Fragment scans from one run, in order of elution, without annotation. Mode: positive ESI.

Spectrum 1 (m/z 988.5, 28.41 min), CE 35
326.1:23 355.0:31 389.0:42 441.1:100 580.6:30 621.2:44 728.5:50

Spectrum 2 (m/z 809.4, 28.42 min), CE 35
381.1:12 632.4:11 680.5:11 681.4:17 697.5:19 698.2:10 732.3:9 763.7:9 775.1:8 780.4:100 781.4:55 790.5:20 791.4:41 792.3:30

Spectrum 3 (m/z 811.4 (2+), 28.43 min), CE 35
666.2:13 680.3:53 680.9:15 722.8:13 736.8:100 737.5:26 788.5:24 793.6:10 1065.6:5 1066.5:5 1164.4:8 1165.5:19 1166.5:5 1222.5:7

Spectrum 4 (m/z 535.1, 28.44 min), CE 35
359.1:100

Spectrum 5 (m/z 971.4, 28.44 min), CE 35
756.1:100 765.2:34 768.4:65 782.4:94 796.7:28 902.1:40 927.8:17 939.5:7

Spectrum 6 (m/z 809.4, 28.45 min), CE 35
372.1:16 396.3:17 632.5:20 679.4:21 680.2:29 697.4:16 727.8:17 743.3:19 773.4:19 780.4:85 781.5:100 790.7:37 791.3:59 792.4:32

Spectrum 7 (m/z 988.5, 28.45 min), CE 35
423.3:30 631.3:45 648.4:100 758.7:90 913.2:99

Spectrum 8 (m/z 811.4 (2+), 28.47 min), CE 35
666.2:10 679.7:7 680.4:43 723.0:14 736.9:100 737.9:4 788.5:19 793.6:8 1065.4:4 1066.4:5 1164.6:5 1165.5:15 1166.6:5 1222.5:5

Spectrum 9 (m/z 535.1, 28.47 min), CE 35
359.1:100

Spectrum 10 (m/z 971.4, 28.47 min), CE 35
527.2:55 935.2:100

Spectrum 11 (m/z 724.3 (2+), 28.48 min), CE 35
407.2:14 473.1:25 548.2:13 570.1:53 570.8:29 592.1:22 592.7:14 635.1:14 658.4:100 849.2:71 850.3:13 1259.3:13 1315.1:76 1316.3:20

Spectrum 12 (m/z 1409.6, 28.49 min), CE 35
634.4:100

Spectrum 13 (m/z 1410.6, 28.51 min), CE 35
889.7:100

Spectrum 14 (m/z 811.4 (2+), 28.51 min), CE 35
666.5:17 680.2:55 680.9:18 723.1:17 736.7:100 737.4:30 788.3:16 789.0:8 793.6:11 1066.4:6 1164.5:7 1165.4:19 1166.6:6 1222.5:9

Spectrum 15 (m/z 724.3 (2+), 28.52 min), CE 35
319.1:11 407.2:16 473.2:30 548.3:28 570.2:57 592.3:30 635.0:12 636.1:10 658.2:100 702.1:18 849.2:62 1007.3:11 1259.2:17 1315.2:90

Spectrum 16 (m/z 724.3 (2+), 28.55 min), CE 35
319.2:20 328.2:15 394.2:16 407.2:19 473.1:23 539.3:12 548.1:24 570.3:59 592.2:27 635.0:17 658.2:100 813.1:11 849.2:63 1315.3:66

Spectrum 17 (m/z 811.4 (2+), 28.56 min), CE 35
666.3:16 680.2:49 681.0:11 722.7:14 727.8:6 736.4:25 737.0:100 788.2:16 789.0:8 793.6:10 1066.4:7 1164.5:12 1165.5:17 1222.5:7

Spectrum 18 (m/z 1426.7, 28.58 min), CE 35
1318.8:100

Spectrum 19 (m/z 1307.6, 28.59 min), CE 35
1271.3:100 1289.3:47

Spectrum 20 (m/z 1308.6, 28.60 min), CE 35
770.7:92 828.7:42 972.4:100

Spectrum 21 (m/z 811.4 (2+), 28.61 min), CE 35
666.3:14 680.3:46 722.8:15 736.9:100 788.5:21 793.7:7 1066.5:6 1164.5:7 1165.5:15 1166.6:5 1222.6:7

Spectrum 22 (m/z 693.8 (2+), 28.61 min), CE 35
299.2:55 370.9:72 388.3:43 460.4:27 507.5:21 552.0:10 568.2:7 595.6:64 633.9:10 643.4:14 649.4:50 661.2:44 675.3:100 676.6:49

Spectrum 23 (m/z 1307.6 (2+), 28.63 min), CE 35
741.1:31 949.3:20 1609.1:100 1610.5:29 1612.0:22

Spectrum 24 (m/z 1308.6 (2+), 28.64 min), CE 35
574.4:35 926.8:25 1352.1:100 1801.0:6

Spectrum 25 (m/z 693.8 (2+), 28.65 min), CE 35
237.2:35 263.8:54 392.2:100 435.2:52 479.1:22 482.2:19 485.1:18 535.3:24 581.4:26 595.3:18 619.1:23 661.3:48 666.5:71 675.6:57

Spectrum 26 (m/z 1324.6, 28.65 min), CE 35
855.6:100 1289.3:56

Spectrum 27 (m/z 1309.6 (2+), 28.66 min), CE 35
1367.4:100 1630.1:18

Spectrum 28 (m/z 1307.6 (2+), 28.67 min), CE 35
977.9:20 1680.1:44 1681.4:14 1683.2:100 1686.6:20

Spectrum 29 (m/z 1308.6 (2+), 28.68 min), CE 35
1792.7:100 1943.2:16

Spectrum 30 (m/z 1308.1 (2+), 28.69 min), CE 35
740.8:18 928.7:43 1434.0:100

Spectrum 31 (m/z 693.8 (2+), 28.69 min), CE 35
244.1:22 385.8:62 392.0:63 417.2:57 498.1:80 525.9:41 536.2:64 595.1:89 631.1:27 655.9:33 657.0:43 661.3:90 931.6:46 1047.4:100

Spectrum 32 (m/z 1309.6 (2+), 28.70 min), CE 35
658.1:44 666.0:19 981.6:40 1121.7:32 1196.9:25 1362.4:12 1364.5:62 1369.4:7 1660.9:100 1662.3:33 1663.4:79

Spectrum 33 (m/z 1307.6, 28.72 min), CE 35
1099.4:100

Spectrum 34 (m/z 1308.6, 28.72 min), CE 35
860.4:22 1014.7:18 1100.8:51 1182.1:29 1221.5:90 1284.7:100

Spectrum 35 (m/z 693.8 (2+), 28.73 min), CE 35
253.5:10 345.1:17 473.1:7 477.7:17 579.8:40 595.6:35 616.6:5 633.3:12 658.6:18 661.0:17 675.2:9 765.6:100 848.9:89

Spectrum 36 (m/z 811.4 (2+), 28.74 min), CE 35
666.2:14 680.2:46 680.9:15 722.6:10 728.0:5 736.3:17 737.0:100 788.5:18 794.0:6 1066.4:7 1164.5:8 1165.5:14 1166.6:6 1222.6:7

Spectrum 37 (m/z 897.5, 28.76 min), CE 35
419.3:100 837.0:23 878.6:85

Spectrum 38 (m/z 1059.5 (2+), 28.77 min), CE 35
1104.7:100 1468.6:94

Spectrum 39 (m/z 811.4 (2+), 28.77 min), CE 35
666.1:15 680.2:52 680.9:17 722.8:10 723.4:10 736.7:100 737.5:33 788.5:31 793.5:7 1066.5:6 1164.5:5 1165.5:21 1166.4:8 1222.6:8

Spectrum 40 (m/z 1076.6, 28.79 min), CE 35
567.6:10 1055.8:100

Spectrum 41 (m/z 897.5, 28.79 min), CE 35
391.6:35 488.2:41 492.2:100 727.5:30 879.2:86

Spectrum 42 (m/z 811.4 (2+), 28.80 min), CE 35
666.1:13 666.9:7 679.9:19 680.6:52 722.9:19 736.8:100 737.6:29 788.5:25 793.7:12 1066.4:7 1164.5:9 1165.5:19 1221.9:6 1222.6:7

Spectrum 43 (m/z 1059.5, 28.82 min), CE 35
476.3:60 572.8:39 799.6:100

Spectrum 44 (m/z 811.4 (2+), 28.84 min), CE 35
666.1:13 667.0:7 679.9:18 680.5:47 722.9:16 728.0:6 736.8:100 737.4:33 788.5:20 794.0:8 1066.4:8 1164.5:9 1165.5:18 1222.5:9

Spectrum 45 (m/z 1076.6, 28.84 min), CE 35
608.5:100 1058.4:88

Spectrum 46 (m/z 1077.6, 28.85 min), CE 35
368.4:11 701.4:44 825.1:38 936.5:24 992.8:26 1016.5:100

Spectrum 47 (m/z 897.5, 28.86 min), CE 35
365.3:28 656.9:31 738.2:56 750.9:100 767.5:17 836.1:18

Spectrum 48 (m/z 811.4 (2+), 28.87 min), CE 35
666.4:11 680.2:46 681.0:12 723.0:15 728.2:4 737.0:100 788.5:20 793.3:4 794.0:7 1066.4:7 1164.6:7 1165.5:14 1166.6:5 1222.5:6

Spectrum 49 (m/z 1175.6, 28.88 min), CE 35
485.5:14 852.3:7 1081.6:100 1110.5:91 1139.3:10

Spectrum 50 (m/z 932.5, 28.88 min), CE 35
627.9:17 697.2:17 714.0:45 771.4:16 828.1:23 837.1:24 838.1:19 855.5:23 859.2:15 860.5:61 861.2:18 877.0:17 884.9:30 898.6:100

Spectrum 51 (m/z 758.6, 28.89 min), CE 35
281.1:64 496.5:96 502.3:25 543.5:32 550.4:49 607.0:13 645.0:30 651.6:63 676.2:27 685.3:49 694.8:100 726.1:49

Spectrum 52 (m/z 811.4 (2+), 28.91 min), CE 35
666.3:14 667.1:4 680.2:37 680.9:11 722.9:11 727.8:4 736.9:100 788.3:14 793.6:7 1066.4:6 1164.5:7 1165.5:12 1166.5:4 1222.6:7

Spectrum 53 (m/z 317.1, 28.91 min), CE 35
153.1:11 165.2:6 302.1:100 303.2:9

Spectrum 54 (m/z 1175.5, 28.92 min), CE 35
870.3:100 1081.6:91

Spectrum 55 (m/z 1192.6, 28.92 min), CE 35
547.1:100 759.3:59 1156.5:70 1174.7:21

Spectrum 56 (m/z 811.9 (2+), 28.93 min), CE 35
666.1:8 666.8:9 680.0:14 680.7:54 681.3:13 723.5:16 736.8:45 737.5:100 788.9:28 794.2:10 1067.4:7 1165.5:14 1166.5:25 1223.5:8

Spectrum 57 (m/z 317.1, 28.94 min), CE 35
153.1:13 165.2:4 302.1:100 303.2:7

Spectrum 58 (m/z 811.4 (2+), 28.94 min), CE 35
666.2:15 680.1:48 681.0:17 722.8:14 723.5:5 728.2:5 736.3:17 737.0:100 788.4:21 794.0:5 1066.5:6 1164.5:9 1165.6:17 1222.6:9

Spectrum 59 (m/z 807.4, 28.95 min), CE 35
356.9:58 437.4:35 453.2:39 515.5:29 626.2:40 627.4:55 631.1:59 645.3:49 680.7:66 743.4:24 747.7:51 767.0:100 775.2:49 788.9:65

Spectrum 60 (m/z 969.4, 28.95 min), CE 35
289.5:21 789.4:19 793.4:41 909.2:39 933.8:20 951.5:100 952.8:20

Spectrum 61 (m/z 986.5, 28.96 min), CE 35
349.3:32 355.6:22 365.5:27 381.1:23 407.3:84 409.4:10 425.5:21 435.5:100 453.2:81 655.5:10 733.4:6 743.3:39 788.6:50 825.4:23

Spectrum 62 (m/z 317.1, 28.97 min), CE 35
153.2:12 165.2:4 302.1:100 303.1:10

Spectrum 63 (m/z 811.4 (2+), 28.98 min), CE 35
666.4:9 680.2:40 681.0:15 722.8:7 723.5:6 736.9:100 788.3:13 789.1:5 793.6:8 1066.6:6 1164.8:9 1165.6:13 1166.5:5 1222.5:6

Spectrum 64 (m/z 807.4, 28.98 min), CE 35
365.1:30 367.0:45 390.8:39 437.3:36 477.0:38 566.0:24 625.0:100 645.0:21 654.6:58 683.8:33 763.1:54 779.2:26 789.0:53 791.7:48

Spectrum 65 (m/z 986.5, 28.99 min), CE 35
339.4:50 381.6:15 389.3:63 407.2:21 453.3:100 455.1:18 469.6:15 597.3:13 709.4:16 743.2:31 788.9:12 824.3:50 830.4:45 887.9:11

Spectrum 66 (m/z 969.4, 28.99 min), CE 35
329.6:9 437.3:100 474.4:47 839.9:45

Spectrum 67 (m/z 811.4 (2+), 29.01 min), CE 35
666.2:16 679.9:19 680.5:57 723.0:22 727.7:5 736.8:100 737.4:29 788.5:22 793.6:12 1066.5:5 1164.8:12 1165.5:16 1166.5:8 1222.6:7

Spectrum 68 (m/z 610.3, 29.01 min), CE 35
195.2:16 196.2:7 236.1:8 365.2:8 366.2:14 368.3:7 369.2:9 397.2:61 398.2:100 436.2:9 437.2:14 448.3:75 449.3:91 578.2:33

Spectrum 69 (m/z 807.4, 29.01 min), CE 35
295.4:64 335.3:58 407.4:61 516.2:57 608.3:78 613.4:49 622.8:85 644.8:99 712.8:65 739.9:100 743.1:43 771.4:60 788.5:88 789.5:87

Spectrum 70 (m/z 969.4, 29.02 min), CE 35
588.1:43 645.0:17 742.3:18 884.6:100 951.1:73

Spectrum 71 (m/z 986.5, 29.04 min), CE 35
378.8:14 389.4:12 407.3:100 425.6:15 435.4:33 453.3:78 475.2:9 537.3:25 568.4:12 603.3:10 646.5:19 743.3:22 753.2:15 805.9:17

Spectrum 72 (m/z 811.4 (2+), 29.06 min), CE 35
666.5:17 679.9:23 680.6:39 723.1:13 727.9:6 736.7:100 737.5:25 788.5:24 794.0:6 1066.4:5 1164.5:9 1165.5:19 1166.6:5 1222.5:8

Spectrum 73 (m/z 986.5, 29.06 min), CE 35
317.5:10 407.3:40 409.4:18 424.8:15 425.5:19 431.5:16 453.3:100 649.1:10 731.7:15 743.3:22 758.9:11 789.2:19 823.2:27 954.6:8

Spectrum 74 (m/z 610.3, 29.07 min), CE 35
195.1:15 196.2:5 236.3:8 365.1:8 366.2:13 368.2:8 369.3:9 397.2:58 398.2:92 436.3:7 437.2:10 448.2:57 449.2:100 578.2:35

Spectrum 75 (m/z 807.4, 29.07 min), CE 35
266.9:55 366.4:89 435.5:33 437.2:47 453.8:46 537.8:38 631.0:34 680.4:50 730.9:52 743.4:100 761.1:68 771.9:35 789.5:51 791.3:92

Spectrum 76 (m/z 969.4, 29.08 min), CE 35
807.4:94 952.8:100

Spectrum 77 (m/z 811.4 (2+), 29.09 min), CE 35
666.3:16 680.2:58 681.0:17 722.8:16 727.8:5 736.8:100 737.4:29 788.5:30 793.9:12 1066.4:8 1164.5:10 1165.5:20 1221.7:5 1222.5:8

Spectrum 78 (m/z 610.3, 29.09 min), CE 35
195.1:14 196.1:8 236.2:7 365.2:7 366.2:9 369.1:10 397.2:53 398.2:100 436.2:7 437.1:14 448.2:64 449.2:91 577.5:7 578.3:31

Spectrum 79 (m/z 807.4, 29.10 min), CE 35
307.2:75 309.6:45 425.3:45 435.3:48 437.4:52 453.2:100 471.2:80 546.7:45 554.4:43 585.0:63 715.0:93 730.8:47 744.7:57 789.3:88

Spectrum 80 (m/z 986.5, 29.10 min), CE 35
329.5:20 381.6:42 407.2:37 424.9:35 435.4:43 449.2:25 453.1:100 685.7:40 694.4:32 743.0:8 743.7:26 761.2:22 776.1:28 824.3:15

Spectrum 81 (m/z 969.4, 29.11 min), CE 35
290.3:40 610.4:41 615.4:58 639.2:25 692.5:48 828.7:25 869.0:24 892.5:100 924.3:45 941.7:77 951.1:17

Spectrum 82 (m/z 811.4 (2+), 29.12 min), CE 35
666.2:18 680.2:61 680.9:24 722.8:15 723.5:7 736.8:100 737.5:28 788.3:19 793.5:14 1066.5:10 1164.4:9 1165.5:24 1166.5:7 1222.6:8

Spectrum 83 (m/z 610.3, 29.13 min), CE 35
195.1:19 236.1:9 365.2:9 366.2:14 368.3:8 369.3:9 397.2:67 398.2:95 436.2:8 437.2:11 448.2:68 449.2:100 577.2:8 578.2:34

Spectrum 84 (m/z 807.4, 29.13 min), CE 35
229.4:34 407.5:38 424.4:90 437.1:27 467.5:42 471.2:43 498.9:35 627.1:37 665.4:67 685.9:65 743.0:47 761.7:65 767.1:100 782.7:100

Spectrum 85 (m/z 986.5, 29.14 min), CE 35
332.0:16 355.1:16 407.1:15 424.8:14 435.4:100 453.2:59 587.5:11 677.2:30 743.1:14 790.4:16 797.0:15 824.3:32 837.3:17 875.4:32

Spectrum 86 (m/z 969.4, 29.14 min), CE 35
611.5:71 714.3:100 952.4:88

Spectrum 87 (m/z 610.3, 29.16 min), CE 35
195.1:18 196.2:6 236.2:9 365.2:10 366.3:13 369.2:9 397.2:72 398.2:98 436.1:9 437.1:12 448.2:76 449.2:100 577.3:7 578.2:36

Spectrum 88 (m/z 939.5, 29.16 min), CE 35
677.3:100 849.4:72 921.0:28

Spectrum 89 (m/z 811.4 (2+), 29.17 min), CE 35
666.2:14 680.2:55 681.0:15 722.8:14 736.8:100 737.5:41 788.5:29 793.1:7 793.9:9 1066.4:7 1164.4:8 1165.5:20 1166.6:9 1222.5:9

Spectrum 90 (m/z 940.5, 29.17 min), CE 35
609.1:10 738.5:13 742.4:10 810.3:31 899.2:100 921.9:15

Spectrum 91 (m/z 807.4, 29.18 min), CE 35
379.1:32 391.3:67 402.1:25 433.5:21 539.0:54 645.3:59 667.4:60 685.3:77 709.5:34 730.5:43 742.8:29 757.1:66 763.6:32 775.1:100

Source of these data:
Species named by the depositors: Spinacia oleracea
Mass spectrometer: LTQ-FT (Thermo Fisher Scientific)
Sample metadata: cultivar: Kurohaminstarland; organism: Spinacia oleracea; tissue: leaf
Study: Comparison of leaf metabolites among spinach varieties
